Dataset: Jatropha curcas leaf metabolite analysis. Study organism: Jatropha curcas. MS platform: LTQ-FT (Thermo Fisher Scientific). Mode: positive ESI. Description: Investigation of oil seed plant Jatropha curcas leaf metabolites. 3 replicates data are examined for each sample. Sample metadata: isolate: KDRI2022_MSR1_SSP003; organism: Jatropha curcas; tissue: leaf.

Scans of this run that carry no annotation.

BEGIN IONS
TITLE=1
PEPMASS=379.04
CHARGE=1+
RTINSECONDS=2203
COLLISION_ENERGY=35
309.99 30
311.00 100
END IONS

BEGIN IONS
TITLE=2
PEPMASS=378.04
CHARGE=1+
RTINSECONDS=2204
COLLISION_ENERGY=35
309.96 100
END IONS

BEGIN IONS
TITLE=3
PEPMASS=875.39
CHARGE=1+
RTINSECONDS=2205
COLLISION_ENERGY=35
363.21 17
527.27 24
547.35 37
557.18 17
605.28 22
611.35 15
631.26 55
647.38 40
661.35 19
689.45 34
690.33 47
703.43 29
717.38 16
731.32 37
745.40 31
759.36 15
773.33 100
774.33 54
813.32 25
815.35 33
829.38 24
857.35 76
END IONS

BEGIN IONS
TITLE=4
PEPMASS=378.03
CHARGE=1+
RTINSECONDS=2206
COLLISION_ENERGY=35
310.01 100
END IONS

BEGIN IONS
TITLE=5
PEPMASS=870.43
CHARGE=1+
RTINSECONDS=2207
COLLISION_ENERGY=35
283.08 25
285.19 27
409.33 23
421.31 59
427.37 20
439.45 100
475.21 68
493.28 40
511.35 25
637.24 72
644.41 19
655.21 95
780.08 25
799.12 46
817.02 32
820.91 19
834.80 25
840.07 36
847.29 20
847.92 44
851.37 28
852.49 55
END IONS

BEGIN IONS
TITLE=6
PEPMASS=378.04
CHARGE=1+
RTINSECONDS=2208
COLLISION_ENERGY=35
309.97 100
END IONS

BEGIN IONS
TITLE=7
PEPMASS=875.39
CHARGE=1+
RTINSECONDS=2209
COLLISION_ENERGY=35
363.16 15
527.27 22
547.28 37
605.27 26
611.29 15
631.28 73
647.39 42
661.32 25
689.46 43
690.33 47
703.28 35
717.31 18
731.34 37
745.34 36
759.30 15
773.38 100
774.35 66
813.37 24
815.36 37
829.39 28
857.36 86
858.39 15
END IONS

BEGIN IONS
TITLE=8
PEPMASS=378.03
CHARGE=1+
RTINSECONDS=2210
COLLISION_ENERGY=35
309.95 100
END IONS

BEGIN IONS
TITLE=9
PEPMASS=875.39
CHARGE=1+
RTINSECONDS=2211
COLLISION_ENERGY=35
363.10 20
527.35 18
547.32 36
605.28 21
631.26 82
647.35 44
661.33 23
689.36 35
690.34 56
703.33 32
717.28 19
731.35 42
745.37 35
773.38 100
774.37 69
800.67 23
803.51 21
813.38 21
815.39 38
829.37 33
857.37 98
858.36 16
END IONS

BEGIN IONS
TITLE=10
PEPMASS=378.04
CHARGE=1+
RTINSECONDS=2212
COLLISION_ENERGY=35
310.02 100
END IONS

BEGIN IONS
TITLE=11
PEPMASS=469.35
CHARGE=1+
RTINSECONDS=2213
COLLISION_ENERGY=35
273.13 17
311.17 12
332.99 14
346.87 12
356.27 13
363.52 16
367.22 16
395.09 15
401.04 77
405.23 16
411.37 23
419.91 12
423.08 100
427.37 13
439.10 17
449.02 17
451.22 83
452.59 18
454.33 16
455.38 18
459.97 29
460.90 12
END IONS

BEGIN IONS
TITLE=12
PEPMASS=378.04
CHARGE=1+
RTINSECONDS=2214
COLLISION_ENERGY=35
309.94 100
END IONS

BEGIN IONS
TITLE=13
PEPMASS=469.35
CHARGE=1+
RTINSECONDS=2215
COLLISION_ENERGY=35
219.29 23
239.19 13
241.24 21
293.19 14
332.67 31
333.29 18
337.35 17
348.39 15
357.22 19
363.15 18
395.42 19
400.85 59
402.01 15
405.20 15
411.28 19
417.77 27
423.01 39
425.37 29
437.14 17
451.18 100
453.22 55
460.08 71
END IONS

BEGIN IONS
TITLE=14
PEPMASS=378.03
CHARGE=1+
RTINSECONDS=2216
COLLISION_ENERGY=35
309.97 100
END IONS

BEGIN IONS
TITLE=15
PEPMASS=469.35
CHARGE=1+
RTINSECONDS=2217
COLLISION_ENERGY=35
262.68 18
307.15 25
311.74 23
333.06 36
338.65 18
345.67 26
347.41 66
350.63 36
355.19 29
370.15 23
379.20 21
401.00 46
407.29 26
423.12 70
425.09 50
431.25 27
433.02 20
436.59 24
451.17 100
452.28 41
453.50 46
460.35 50
END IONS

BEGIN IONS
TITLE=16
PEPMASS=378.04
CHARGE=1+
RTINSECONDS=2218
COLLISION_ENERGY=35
309.95 100
END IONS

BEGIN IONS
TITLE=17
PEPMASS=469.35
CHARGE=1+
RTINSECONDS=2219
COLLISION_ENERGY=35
273.23 35
283.21 14
301.34 14
302.33 15
333.26 26
339.36 20
340.53 15
347.15 73
355.27 15
357.42 14
371.31 14
401.06 13
407.01 14
417.45 26
423.05 77
429.23 21
437.19 14
440.98 14
445.99 19
451.09 100
452.17 22
463.26 20
END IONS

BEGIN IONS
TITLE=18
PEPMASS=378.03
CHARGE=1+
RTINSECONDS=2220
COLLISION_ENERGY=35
309.98 100
END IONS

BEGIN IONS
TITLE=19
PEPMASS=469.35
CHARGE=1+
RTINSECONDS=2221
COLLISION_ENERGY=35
242.34 12
307.16 17
333.10 27
345.21 12
347.21 51
369.17 20
371.17 11
379.99 11
385.29 12
388.25 15
389.00 11
395.33 25
401.03 47
422.93 42
437.26 11
439.56 15
447.73 12
449.13 11
451.29 100
452.45 22
454.91 18
460.17 33
END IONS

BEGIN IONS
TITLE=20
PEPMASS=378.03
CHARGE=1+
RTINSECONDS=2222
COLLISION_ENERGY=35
309.99 100
END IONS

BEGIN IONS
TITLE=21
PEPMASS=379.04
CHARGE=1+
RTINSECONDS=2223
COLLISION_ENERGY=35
309.99 31
310.98 100
END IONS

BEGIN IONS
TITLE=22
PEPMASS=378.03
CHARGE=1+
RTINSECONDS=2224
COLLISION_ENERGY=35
309.98 100
END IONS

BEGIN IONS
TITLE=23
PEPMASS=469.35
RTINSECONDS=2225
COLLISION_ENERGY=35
269.16 44
281.33 29
307.36 33
333.14 100
347.14 42
357.05 42
365.12 24
366.62 34
379.96 29
383.29 37
385.37 30
400.71 98
409.23 54
413.33 35
423.01 59
425.30 27
431.93 26
438.76 38
440.83 49
451.18 65
459.33 34
460.30 49
END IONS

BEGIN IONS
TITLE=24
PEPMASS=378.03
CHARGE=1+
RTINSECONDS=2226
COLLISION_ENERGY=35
309.96 100
END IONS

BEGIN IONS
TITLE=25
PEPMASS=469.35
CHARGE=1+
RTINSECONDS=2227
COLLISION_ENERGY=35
211.29 16
283.08 14
307.22 20
333.04 30
347.18 18
370.40 21
385.03 21
388.67 18
398.47 26
400.95 55
417.67 15
420.25 17
423.01 100
424.02 14
425.13 14
433.33 24
440.62 13
441.63 19
451.21 53
452.17 24
459.42 20
460.34 77
END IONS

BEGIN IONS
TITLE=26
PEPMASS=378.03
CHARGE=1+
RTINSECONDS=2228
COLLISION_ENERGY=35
310.00 100
END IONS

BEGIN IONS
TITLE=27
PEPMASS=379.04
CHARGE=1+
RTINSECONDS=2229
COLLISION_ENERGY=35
309.99 32
310.99 100
END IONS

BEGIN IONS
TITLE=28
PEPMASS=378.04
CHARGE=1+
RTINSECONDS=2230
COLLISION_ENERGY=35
309.98 100
END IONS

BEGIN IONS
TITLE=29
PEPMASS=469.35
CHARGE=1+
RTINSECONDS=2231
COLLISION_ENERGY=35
306.15 14
307.36 30
313.10 18
332.99 61
333.67 14
339.16 16
341.29 15
356.63 18
379.15 23
395.21 26
396.61 21
400.88 48
413.19 46
422.58 24
423.24 91
425.20 31
433.40 33
437.06 23
446.98 30
451.28 100
452.19 24
460.04 22
END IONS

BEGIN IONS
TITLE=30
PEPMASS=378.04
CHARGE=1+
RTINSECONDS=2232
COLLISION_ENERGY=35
309.96 100
END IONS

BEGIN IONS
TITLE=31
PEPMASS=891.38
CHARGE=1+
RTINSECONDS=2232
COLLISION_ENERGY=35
363.19 11
405.20 13
463.23 13
535.21 13
547.33 29
563.32 11
619.29 11
635.28 13
647.29 14
661.27 16
689.28 59
719.35 15
745.43 14
747.31 15
758.37 28
761.37 12
773.37 100
789.37 33
829.45 30
831.31 13
857.36 34
873.36 18
END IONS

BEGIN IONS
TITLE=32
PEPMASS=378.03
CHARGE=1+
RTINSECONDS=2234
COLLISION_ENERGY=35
309.94 100
END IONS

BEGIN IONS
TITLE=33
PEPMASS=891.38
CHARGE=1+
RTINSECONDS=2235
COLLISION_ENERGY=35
363.12 15
463.20 13
535.23 15
543.22 11
547.36 29
619.27 15
635.30 15
647.34 15
661.29 21
663.32 11
689.28 67
719.35 17
745.39 13
747.26 13
758.38 26
773.36 100
789.40 34
819.42 13
829.41 28
831.35 18
857.35 32
873.30 23
END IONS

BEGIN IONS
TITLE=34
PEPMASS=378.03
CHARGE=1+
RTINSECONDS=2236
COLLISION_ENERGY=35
309.97 100
END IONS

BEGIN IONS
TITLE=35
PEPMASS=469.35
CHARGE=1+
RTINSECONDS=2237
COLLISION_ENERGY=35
281.32 21
295.19 28
307.17 48
332.89 58
337.25 21
362.26 31
365.75 20
379.16 43
387.93 57
389.96 23
392.22 32
395.32 28
400.80 43
413.26 51
422.92 62
430.29 21
446.38 24
451.29 100
452.11 49
458.87 57
460.05 84
460.74 26
END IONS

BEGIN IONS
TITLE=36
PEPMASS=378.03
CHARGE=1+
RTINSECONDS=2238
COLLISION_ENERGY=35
309.96 100
END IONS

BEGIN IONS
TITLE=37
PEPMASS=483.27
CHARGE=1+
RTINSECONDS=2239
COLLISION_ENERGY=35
259.23 5
284.11 2
289.12 2
321.20 59
322.32 4
327.22 1
346.90 2
414.87 7
429.07 1
437.11 4
439.10 2
442.00 100
443.23 1
455.32 13
456.40 3
458.81 2
459.62 16
465.22 9
466.33 1
474.14 2
483.10 2
END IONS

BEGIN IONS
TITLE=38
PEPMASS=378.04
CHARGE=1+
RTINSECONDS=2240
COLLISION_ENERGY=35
310.00 100
END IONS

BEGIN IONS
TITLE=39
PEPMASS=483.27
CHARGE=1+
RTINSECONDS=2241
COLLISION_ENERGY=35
185.18 2
259.09 3
321.21 55
322.21 4
347.08 2
356.77 2
363.14 2
409.38 2
414.83 8
437.22 6
439.27 2
441.37 7
442.06 100
443.17 3
447.10 2
455.31 10
456.28 4
459.45 19
465.17 13
466.21 2
474.32 2
483.03 2
END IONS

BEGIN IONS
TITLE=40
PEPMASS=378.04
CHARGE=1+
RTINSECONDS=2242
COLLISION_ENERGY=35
309.99 100
END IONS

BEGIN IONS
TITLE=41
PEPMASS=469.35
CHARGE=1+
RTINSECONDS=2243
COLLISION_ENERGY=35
253.38 26
303.65 26
307.22 24
323.46 24
329.38 22
332.93 30
366.38 19
390.32 19
395.30 35
401.05 51
409.46 30
414.81 53
423.01 97
424.25 19
427.40 21
436.57 23
451.22 100
452.22 48
453.42 24
454.82 33
459.69 33
460.62 75
END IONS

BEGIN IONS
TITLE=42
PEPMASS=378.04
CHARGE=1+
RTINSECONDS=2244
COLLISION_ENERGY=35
309.97 100
END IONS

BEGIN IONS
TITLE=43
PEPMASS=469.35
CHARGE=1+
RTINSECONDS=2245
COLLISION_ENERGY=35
214.84 16
233.32 24
262.85 17
272.31 16
307.46 49
332.95 37
340.13 32
352.87 40
356.86 37
367.53 19
387.73 23
400.94 60
413.36 17
422.96 63
424.39 19
425.20 55
428.15 29
438.22 27
451.31 100
452.32 23
453.57 34
460.32 56
END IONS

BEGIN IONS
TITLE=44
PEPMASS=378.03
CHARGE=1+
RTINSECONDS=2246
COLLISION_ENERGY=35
309.97 100
END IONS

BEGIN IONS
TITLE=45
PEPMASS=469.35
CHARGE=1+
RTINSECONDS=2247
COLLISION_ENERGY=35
259.25 24
281.31 14
283.07 15
295.12 15
307.14 14
322.14 18
333.06 73
342.15 18
343.01 17
357.08 16
400.94 54
411.34 32
413.18 27
418.79 17
422.98 100
438.53 20
439.88 27
442.22 19
446.69 22
451.24 77
452.16 25
460.20 15
END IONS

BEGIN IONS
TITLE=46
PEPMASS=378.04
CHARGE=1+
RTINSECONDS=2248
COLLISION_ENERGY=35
309.96 100
END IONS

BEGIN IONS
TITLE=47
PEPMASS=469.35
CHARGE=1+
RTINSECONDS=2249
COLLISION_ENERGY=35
214.84 24
269.14 19
283.14 26
307.32 59
310.88 17
332.98 40
336.83 18
347.11 69
366.33 48
373.25 16
387.44 18
388.16 25
389.96 25
399.26 22
400.99 63
422.97 100
425.02 22
425.75 32
437.67 27
447.39 26
451.03 86
452.27 46
END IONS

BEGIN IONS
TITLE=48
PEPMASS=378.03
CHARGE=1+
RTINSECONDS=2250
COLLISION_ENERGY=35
309.98 100
END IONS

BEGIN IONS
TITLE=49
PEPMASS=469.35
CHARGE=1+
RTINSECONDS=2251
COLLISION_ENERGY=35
179.17 14
215.03 20
227.22 21
256.97 17
332.96 48
388.70 20
394.13 21
395.33 26
400.96 100
410.15 17
411.05 21
413.16 24
422.97 61
427.82 21
432.81 14
433.61 17
437.08 16
441.05 15
446.20 14
451.25 60
459.85 32
461.00 15
END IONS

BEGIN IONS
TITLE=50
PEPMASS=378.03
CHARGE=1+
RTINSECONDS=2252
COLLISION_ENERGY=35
309.96 100
END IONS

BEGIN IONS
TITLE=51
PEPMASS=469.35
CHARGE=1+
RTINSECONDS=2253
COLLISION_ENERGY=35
284.20 12
289.05 20
295.22 11
325.13 11
333.10 20
366.81 29
395.36 15
399.42 12
400.88 100
403.98 12
410.92 21
412.34 11
419.01 12
422.80 37
423.61 11
425.50 14
430.46 14
437.47 15
445.27 11
451.30 78
453.30 13
459.52 19
END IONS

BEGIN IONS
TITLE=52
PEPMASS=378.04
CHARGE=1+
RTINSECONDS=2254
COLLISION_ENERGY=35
309.95 100
END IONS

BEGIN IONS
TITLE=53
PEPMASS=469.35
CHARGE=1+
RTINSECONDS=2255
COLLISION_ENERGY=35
232.87 15
307.26 30
316.23 14
332.91 22
356.95 16
395.16 44
400.79 100
401.98 16
409.40 30
411.24 30
418.06 31
423.05 32
429.91 19
437.45 15
441.39 13
445.58 37
451.16 63
452.09 20
458.68 24
459.35 26
460.15 18
461.09 51
END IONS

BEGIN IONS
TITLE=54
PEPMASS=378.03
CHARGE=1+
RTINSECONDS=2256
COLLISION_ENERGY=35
309.97 100
END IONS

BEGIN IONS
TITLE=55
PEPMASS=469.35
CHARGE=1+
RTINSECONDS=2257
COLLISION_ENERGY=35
227.30 25
251.15 30
261.01 27
287.20 46
307.26 49
332.74 51
365.79 42
395.08 33
400.99 100
409.22 36
411.21 53
419.21 31
423.04 83
425.42 21
433.00 26
437.03 26
441.29 25
444.49 28
450.87 75
452.36 67
453.39 23
460.24 45
END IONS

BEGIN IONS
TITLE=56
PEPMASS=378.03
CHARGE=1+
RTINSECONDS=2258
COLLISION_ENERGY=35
309.96 100
END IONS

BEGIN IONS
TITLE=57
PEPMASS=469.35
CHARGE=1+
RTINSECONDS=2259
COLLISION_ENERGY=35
143.18 13
253.38 12
307.36 30
332.98 37
341.29 12
349.29 13
355.18 15
361.01 12
380.71 15
400.89 32
403.97 16
404.70 21
410.33 16
411.77 11
415.43 15
422.97 44
427.05 14
437.90 13
440.74 20
451.08 100
451.91 14
460.16 38
END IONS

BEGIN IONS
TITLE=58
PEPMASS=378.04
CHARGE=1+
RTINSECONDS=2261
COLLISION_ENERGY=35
309.95 100
END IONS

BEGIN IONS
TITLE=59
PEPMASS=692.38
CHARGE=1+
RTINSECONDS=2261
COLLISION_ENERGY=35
267.17 14
285.10 6
367.27 3
385.26 2
431.47 2
433.37 5
441.37 11
459.36 100
477.27 90
494.72 5
495.35 38
530.15 2
543.30 3
561.21 2
567.44 4
573.45 3
585.28 13
603.28 28
621.32 29
639.27 69
657.19 4
674.14 3
END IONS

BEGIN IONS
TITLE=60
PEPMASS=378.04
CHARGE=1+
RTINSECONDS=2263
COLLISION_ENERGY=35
309.98 100
END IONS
